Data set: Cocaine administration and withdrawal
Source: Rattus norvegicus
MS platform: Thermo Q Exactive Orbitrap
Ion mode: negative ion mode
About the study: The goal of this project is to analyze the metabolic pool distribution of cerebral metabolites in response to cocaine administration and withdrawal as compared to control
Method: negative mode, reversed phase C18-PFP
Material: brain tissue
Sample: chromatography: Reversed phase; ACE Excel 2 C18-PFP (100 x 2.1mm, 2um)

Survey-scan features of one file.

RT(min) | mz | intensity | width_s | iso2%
0.53 | 291.1 | 9.0e3 | 2 | -
0.53 | 356.0 | 8.6e3 | 2 | -
0.54 | 380.1 | 1.3e4 | 2 | -
0.55 | 298.0 | 2.5e4 | 2 | -
0.55 | 304.1 | 2.2e4 | 2 | -
0.55 | 340.1 | 2.0e4 | 2 | -
0.55 | 205.1 | 2.0e4 | 2 | -
0.55 | 418.9 | 1.4e4 | 2 | -
0.55 | 191.0 | 9.4e3 | 2 | -
0.55 | 127.0 | 8.2e3 | 2 | -
0.55 | 490.0 | 6.1e3 | 2 | -
0.56 | 185.0 | 2.1e4 | 3 | -
0.56 | 579.1 | 2.1e4 | 2 | -
0.56 | 167.0 | 1.2e4 | 2 | -
0.56 | 312.9 | 8.8e3 | 3 | -
0.57 | 289.1 | 3.1e4 | 5 | -
0.57 | 646.1 | 1.1e4 | 3 | -
0.57 | 209.1 | 6.1e3 | 4 | -
0.57 | 404.3 | 5.7e3 | 4 | -
0.59 | 560.0 | 3.4e4 | 2 | -
0.59 | 129.0 | 3.3e4 | 3 | -
0.59 | 99.0 | 2.9e4 | 3 | -
0.59 | 519.0 | 2.9e4 | 3 | -
0.59 | 161.1 | 2.9e4 | 2 | -
0.59 | 387.0 | 2.7e4 | 2 | -
0.59 | 488.5 | 2.1e4 | 2 | -
0.59 | 231.1 | 2.0e4 | 2 | -
0.59 | 317.0 | 1.9e4 | 2 | -
0.59 | 569.9 | 1.5e4 | 2 | -
0.59 | 430.2 | 1.5e4 | 5 | -
0.59 | 103.1 | 1.4e4 | 2 | -
0.59 | 229.0 | 1.4e4 | 2 | -
0.59 | 326.9 | 1.2e4 | 2 | -
0.59 | 514.8 | 1.2e4 | 2 | -
0.59 | 484.7 | 1.1e4 | 2 | -
0.59 | 552.7 | 1.1e4 | 3 | -
0.59 | 85.1 | 6.2e3 | 4 | -
0.59 | 590.2 | 5.6e3 | 1 | -
0.59 | 465.0 | 3.0e4 | 4 | -
0.59 | 177.0 | 2.8e4 | 2 | -
0.59 | 703.6 | 2.7e4 | 1 | -
0.59 | 601.0 | 2.3e4 | 2 | -
0.59 | 199.1 | 2.2e4 | 2 | -
0.59 | 507.7 | 2.1e4 | 1 | -
0.59 | 593.8 | 1.8e4 | 2 | -
0.59 | 372.0 | 1.8e4 | 2 | -
0.59 | 130.1 | 1.1e4 | 2 | -
0.59 | 699.8 | 6.6e3 | 2 | -
0.59 | 669.7 | 6.1e3 | 3 | -
0.60 | 672.8 | 3.3e4 | 3 | 13
0.60 | 574.8 | 3.1e4 | 2 | -
0.60 | 593.0 | 2.6e4 | 2 | -
0.60 | 813.7 | 2.3e4 | 1 | -
0.60 | 433.9 | 1.9e4 | 2 | -
0.60 | 954.4 | 1.6e4 | 2 | -
0.60 | 831.7 | 1.2e4 | 2 | -
0.60 | 898.9 | 1.2e4 | 3 | -
0.60 | 409.8 | 1.0e4 | 2 | -
0.60 | 595.8 | 8.1e3 | 2 | -
0.60 | 777.5 | 7.9e3 | 3 | -
0.60 | 535.0 | 6.5e3 | 3 | -
0.60 | 956.7 | 5.9e3 | 3 | -
0.60 | 113.0 | 3.2e4 | 2 | -
0.60 | 246.1 | 3.1e4 | 2 | -
0.60 | 617.8 | 2.0e4 | 2 | -
0.60 | 624.0 | 1.9e4 | 2 | -
0.60 | 885.0 | 1.9e4 | 2 | -
0.60 | 111.1 | 1.7e4 | 2 | -
0.60 | 580.9 | 1.6e4 | 6 | -
0.60 | 789.9 | 1.4e4 | 2 | -
0.60 | 354.1 | 9.6e3 | 2 | -
0.60 | 816.9 | 8.8e3 | 1 | -
0.60 | 930.5 | 8.8e3 | 1 | -
0.60 | 274.4 | 7.8e3 | 2 | -
0.60 | 681.0 | 7.0e3 | 2 | -
0.60 | 960.0 | 6.8e3 | 2 | -
0.61 | 886.0 | 3.9e4 | 2 | -
0.61 | 610.0 | 3.8e4 | 2 | -
0.61 | 506.0 | 3.7e4 | 2 | -
0.61 | 610.8 | 3.7e4 | 2 | -
0.61 | 842.0 | 3.5e4 | 2 | -
0.61 | 581.8 | 3.4e4 | 2 | -
0.61 | 799.9 | 3.4e4 | 2 | -
0.61 | 660.9 | 3.4e4 | 2 | -
0.61 | 750.9 | 3.2e4 | 1 | -
0.61 | 976.8 | 3.2e4 | 2 | -
0.61 | 843.8 | 3.2e4 | 2 | -
0.61 | 745.9 | 3.2e4 | 6 | -
0.61 | 703.0 | 2.8e4 | 2 | -
0.61 | 160.1 | 2.7e4 | 2 | -
0.61 | 228.1 | 2.5e4 | 6 | -
0.61 | 983.9 | 2.5e4 | 2 | -
0.61 | 937.9 | 2.3e4 | 4 | -
0.61 | 765.0 | 2.2e4 | 3 | -
0.61 | 905.9 | 2.1e4 | 2 | -
0.61 | 148.1 | 2.1e4 | 4 | -
0.61 | 797.8 | 1.9e4 | 4 | -
0.61 | 775.0 | 1.8e4 | 3 | -
0.61 | 754.8 | 1.8e4 | 2 | -
0.61 | 711.9 | 1.7e4 | 6 | -
